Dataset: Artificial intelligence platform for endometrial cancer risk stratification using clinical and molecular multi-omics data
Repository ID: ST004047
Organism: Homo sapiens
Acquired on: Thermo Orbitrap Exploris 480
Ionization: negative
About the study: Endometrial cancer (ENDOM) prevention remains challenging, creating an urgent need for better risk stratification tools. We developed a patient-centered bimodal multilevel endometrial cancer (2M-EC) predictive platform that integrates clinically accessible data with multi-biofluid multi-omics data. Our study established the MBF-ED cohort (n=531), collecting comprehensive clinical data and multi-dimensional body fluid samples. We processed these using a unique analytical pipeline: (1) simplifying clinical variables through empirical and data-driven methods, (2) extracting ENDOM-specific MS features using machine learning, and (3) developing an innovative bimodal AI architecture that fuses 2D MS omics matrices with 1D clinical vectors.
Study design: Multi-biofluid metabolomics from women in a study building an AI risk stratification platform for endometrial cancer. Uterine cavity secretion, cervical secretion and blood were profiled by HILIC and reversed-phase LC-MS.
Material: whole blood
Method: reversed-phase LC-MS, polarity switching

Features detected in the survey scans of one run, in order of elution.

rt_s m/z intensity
43 161.046 1.3e6
43 420.833 9.9e5
43 266.076 7.9e5
43 474.995 7.0e5
44 344.903 3.9e6
44 226.070 3.9e6
44 346.900 3.9e6
44 257.075 3.9e6
44 368.948 3.7e6
44 447.048 3.5e6
44 286.945 3.1e6
44 365.044 2.8e6
44 283.041 2.3e6
44 310.989 2.3e6
44 362.874 2.2e6
44 370.945 2.2e6
44 288.942 2.1e6
44 428.903 1.7e6
44 384.922 1.7e6
44 423.003 1.6e6
44 348.897 1.5e6
44 152.002 1.4e6
44 247.014 1.3e6
44 216.049 1.3e6
44 228.986 1.1e6
44 386.919 1.0e6
44 442.881 9.9e5
44 444.878 9.9e5
44 450.950 9.5e5
44 302.919 9.0e5
44 364.872 8.9e5
44 452.948 8.4e5
44 520.984 7.9e5
44 479.000 7.3e5
44 395.055 3.1e6
44 341.000 2.9e6
44 144.967 2.8e6
44 398.958 2.0e6
44 463.026 2.0e6
44 172.015 1.8e6
44 400.955 1.6e6
44 236.021 1.4e6
44 206.939 1.4e6
44 164.954 1.2e6
44 404.859 1.2e6
44 342.996 1.1e6
44 458.914 1.1e6
44 414.932 1.0e6
44 266.894 9.3e5
44 418.836 7.8e5
45 217.012 4.0e6
45 262.900 3.2e6
45 425.066 2.4e6
45 277.024 2.3e6
45 204.942 1.9e6
45 223.082 1.9e6
45 222.969 1.7e6
45 163.061 1.1e6
45 456.917 1.1e6
45 389.038 1.0e6
45 453.013 8.3e5
45 280.871 8.1e5
45 474.888 7.7e5
45 422.830 7.1e5
45 406.857 6.1e5
46 240.049 6.9e6
46 199.038 5.6e6
46 185.994 5.5e6
46 258.997 3.6e6
46 264.897 3.3e6
46 253.093 2.0e6
46 187.991 1.6e6
46 340.827 1.4e6
46 378.908 1.4e6
46 380.814 1.3e6
46 432.872 1.1e6
46 332.929 1.1e6
46 114.020 1.0e6
46 278.874 8.7e5
46 382.812 7.9e5
46 288.924 7.8e5
46 472.891 7.3e5
46 514.703 6.2e5
46 322.856 5.0e6
46 316.955 4.5e6
46 226.033 4.4e6
46 320.859 4.2e6
46 324.853 2.9e6
46 336.833 2.2e6
46 722.752 1.6e6
46 260.993 1.5e6
46 450.843 1.2e6
46 396.789 1.1e6
46 80.917 9.9e5
46 508.802 9.5e5
46 736.730 8.8e5
46 584.960 8.8e5
46 197.007 8.8e5
46 660.890 8.7e5
46 436.867 7.9e5
46 166.018 7.4e5
47 228.085 6.5e6
47 374.914 3.9e6
47 376.911 3.7e6
47 318.952 3.2e6
47 162.957 2.9e6
47 252.980 2.5e6
47 338.830 2.5e6
47 390.888 2.4e6
47 434.869 1.4e6
47 662.797 1.1e6
47 448.846 1.1e6
47 173.093 1.1e6
47 740.723 1.1e6
47 780.710 9.7e5
47 678.771 8.2e5
47 489.924 7.8e5
47 72.993 6.9e5
48 393.006 5.2e6
48 123.043 4.9e6
48 371.010 3.7e6
48 208.983 2.6e6
48 392.885 2.3e6
48 428.969 2.3e6
48 562.853 2.1e6
48 588.863 1.8e6
48 600.934 1.3e6
48 658.893 1.2e6
48 444.943 1.1e6
48 486.927 1.1e6
48 682.763 1.1e6
48 502.902 1.0e6
48 254.977 1.0e6
48 796.685 9.3e5
48 696.742 8.9e5
48 419.048 8.9e5
48 492.828 8.4e5
48 476.941 8.3e5
48 243.968 7.7e5
48 520.871 6.6e5
48 646.824 6.6e5
48 394.882 6.5e5
48 186.045 4.1e6
48 307.035 3.6e6
48 408.981 2.7e6
48 183.016 2.3e6
48 415.991 1.9e6
48 410.977 1.1e6
48 158.106 1.1e6
48 566.847 1.1e6
48 334.926 9.2e5
48 602.931 8.6e5
48 424.954 8.5e5
48 143.083 8.1e5
48 173.057 6.9e5
49 133.014 1.7e6
49 542.975 1.6e6
49 119.035 1.5e6
49 364.993 8.1e5
49 928.893 7.7e5
49 644.916 7.1e5
50 71.014 4.7e6
50 116.035 2.9e6
50 238.025 2.3e6
50 868.939 1.2e6
50 277.074 9.2e5
50 468.936 7.9e5
50 481.094 5.8e6
50 151.026 4.9e6
50 525.058 4.9e6
50 226.977 4.8e6
50 503.076 4.5e6
50 173.009 4.3e6
50 129.019 4.2e6
50 101.024 4.0e6
50 189.040 3.7e6
50 547.040 3.5e6
50 221.012 3.3e6
50 111.009 3.3e6
50 281.036 3.0e6
50 85.029 2.8e6
50 130.051 2.7e6
50 260.023 2.4e6
50 166.013 1.8e6
50 541.030 1.8e6
50 267.073 1.8e6
50 222.983 1.5e6
50 450.965 1.5e6
50 369.022 1.4e6
50 201.088 1.0e6
50 466.939 1.0e6
50 175.025 7.2e5
50 270.960 6.3e5
51 605.156 6.0e6
51 665.094 5.3e6
51 643.111 2.9e6
51 362.051 2.2e6
51 395.003 2.0e6
51 170.944 1.9e6
51 99.008 1.7e6
